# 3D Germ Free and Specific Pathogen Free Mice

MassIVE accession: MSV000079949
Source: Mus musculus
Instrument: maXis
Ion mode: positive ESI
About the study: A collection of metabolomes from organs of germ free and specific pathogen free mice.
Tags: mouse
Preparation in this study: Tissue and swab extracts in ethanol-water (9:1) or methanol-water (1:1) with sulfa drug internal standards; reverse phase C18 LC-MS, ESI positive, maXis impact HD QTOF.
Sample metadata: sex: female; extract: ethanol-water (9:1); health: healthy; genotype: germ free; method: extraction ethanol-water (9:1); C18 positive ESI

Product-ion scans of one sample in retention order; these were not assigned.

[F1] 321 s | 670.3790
144.106 (23), 209.100 (27), 329.207 (18), 333.243 (56), 357.257 (18), 435.287 (19), 494.348 (100), 495.354 (64), 497.276 (21), 670.381 (46)

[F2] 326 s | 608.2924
121.126 (10), 215.127 (9), 335.178 (14), 347.650 (9), 360.106 (9), 471.182 (11), 488.139 (11), 568.813 (9), 587.241 (13), 608.294 (100)

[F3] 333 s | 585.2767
106.069 (11), 159.124 (12), 160.048 (11), 323.340 (10), 397.118 (12), 481.090 (11), 527.552 (11), 537.271 (13), 583.257 (12), 585.273 (100)

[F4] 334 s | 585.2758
103.043 (14), 109.108 (14), 184.074 (20), 185.143 (17), 377.315 (14), 467.199 (13), 515.350 (13), 567.267 (19), 568.291 (14), 585.273 (100)

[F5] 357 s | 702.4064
86.104 (11), 201.123 (11), 227.181 (15), 228.068 (10), 229.155 (13), 292.099 (11), 333.183 (100), 334.181 (21), 474.255 (31), 587.349 (18)

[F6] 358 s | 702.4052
256.882 (14), 287.182 (13), 333.179 (100), 334.182 (29), 335.184 (21), 474.263 (32), 509.451 (14), 587.348 (14), 643.288 (14), 646.362 (14)

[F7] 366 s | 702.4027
116.106 (10), 148.998 (10), 228.179 (11), 282.126 (12), 333.180 (100), 334.182 (44), 446.268 (12), 447.264 (12), 474.270 (16), 699.353 (17)

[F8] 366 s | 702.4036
116.078 (10), 229.157 (29), 287.179 (16), 333.182 (100), 334.186 (22), 446.267 (13), 474.261 (12), 475.263 (12), 699.355 (29), 700.362 (22)

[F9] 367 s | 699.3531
184.076 (16), 199.186 (26), 233.164 (15), 261.127 (17), 333.179 (100), 334.179 (37), 447.270 (19), 488.784 (17), 662.385 (15), 699.353 (57)

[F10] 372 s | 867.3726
345.862 (4), 385.276 (5), 437.194 (6), 453.167 (100), 453.257 (4), 454.166 (32), 455.038 (4), 455.170 (10), 456.172 (5), 582.314 (4)

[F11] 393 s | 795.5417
105.077 (17), 146.110 (17), 184.077 (35), 298.171 (16), 385.260 (16), 461.279 (14), 538.401 (20), 542.304 (14), 617.177 (27), 795.543 (100)

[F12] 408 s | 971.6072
104.113 (29), 262.163 (13), 294.960 (12), 459.243 (26), 478.326 (13), 496.338 (100), 497.348 (16), 518.319 (100), 519.324 (35), 520.324 (12)

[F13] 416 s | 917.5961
339.289 (38), 340.292 (9), 395.252 (9), 438.295 (56), 439.296 (16), 462.291 (17), 480.306 (100), 481.310 (30), 544.332 (14), 769.704 (8)

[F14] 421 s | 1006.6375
104.119 (18), 184.077 (19), 403.674 (16), 508.268 (15), 518.326 (23), 522.357 (100), 523.358 (56), 524.371 (22), 544.334 (37), 871.303 (15)

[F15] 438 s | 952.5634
247.091 (9), 471.247 (33), 472.247 (12), 493.222 (10), 503.283 (11), 504.304 (100), 504.380 (9), 505.310 (35), 506.315 (18), 548.283 (9)

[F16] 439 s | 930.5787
184.071 (15), 245.223 (18), 341.306 (100), 341.389 (15), 342.305 (20), 482.322 (58), 483.329 (15), 526.312 (30), 549.285 (16), 557.308 (18)

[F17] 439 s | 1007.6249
341.305 (100), 342.308 (50), 343.315 (6), 464.312 (11), 482.320 (57), 483.331 (7), 508.298 (6), 524.362 (15), 525.373 (6), 527.312 (7)

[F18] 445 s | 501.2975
146.003 (3), 164.012 (3), 195.008 (4), 301.145 (2), 341.303 (12), 342.306 (3), 443.249 (18), 459.232 (2), 461.262 (100), 462.266 (9)

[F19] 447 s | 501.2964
120.971 (12), 146.000 (10), 195.008 (10), 310.242 (8), 341.307 (22), 381.301 (13), 443.248 (22), 461.259 (100), 462.266 (22), 501.296 (9)

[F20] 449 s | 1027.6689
104.113 (31), 358.086 (6), 487.281 (7), 507.362 (6), 524.370 (18), 526.378 (6), 546.350 (100), 547.353 (26), 547.446 (6), 548.356 (7)

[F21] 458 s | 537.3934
104.116 (41), 130.090 (15), 171.047 (14), 184.074 (45), 204.156 (14), 258.106 (14), 282.280 (14), 347.283 (15), 355.327 (20), 537.392 (100)

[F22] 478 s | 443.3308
110.112 (19), 111.050 (15), 135.121 (13), 138.111 (18), 142.961 (18), 153.058 (14), 159.122 (17), 179.105 (16), 327.208 (16), 443.334 (100)

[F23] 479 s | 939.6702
208.893 (6), 391.304 (9), 425.264 (27), 426.267 (10), 500.210 (6), 513.254 (6), 537.394 (100), 537.525 (6), 538.397 (45), 560.255 (7)

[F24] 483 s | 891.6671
377.263 (15), 401.267 (25), 511.153 (12), 515.204 (15), 515.255 (16), 537.390 (100), 537.456 (15), 538.392 (33), 539.395 (12), 549.285 (11)

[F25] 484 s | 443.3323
81.075 (11), 117.095 (8), 132.020 (9), 161.084 (10), 161.160 (9), 165.092 (13), 166.141 (9), 366.791 (9), 402.372 (9), 443.332 (100)

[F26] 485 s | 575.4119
135.008 (11), 136.082 (11), 144.116 (12), 164.924 (10), 255.108 (10), 279.137 (12), 369.337 (16), 393.293 (12), 489.308 (21), 575.411 (100)

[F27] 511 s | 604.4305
50.927 (17), 104.113 (33), 105.114 (23), 109.110 (18), 125.005 (19), 166.072 (16), 184.076 (100), 197.124 (14), 421.360 (24), 604.431 (31)

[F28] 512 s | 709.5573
185.077 (9), 351.249 (8), 353.267 (100), 354.270 (21), 355.272 (8), 375.280 (9), 377.303 (12), 378.299 (10), 379.282 (88), 380.283 (23)

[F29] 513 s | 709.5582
184.075 (5), 349.209 (9), 349.275 (4), 350.211 (3), 351.251 (14), 353.266 (100), 354.268 (25), 379.281 (100), 380.286 (24), 381.289 (4)

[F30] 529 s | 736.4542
165.094 (15), 179.053 (33), 184.078 (100), 186.089 (14), 233.065 (28), 308.091 (58), 319.157 (16), 330.145 (19), 455.318 (15), 537.392 (14)
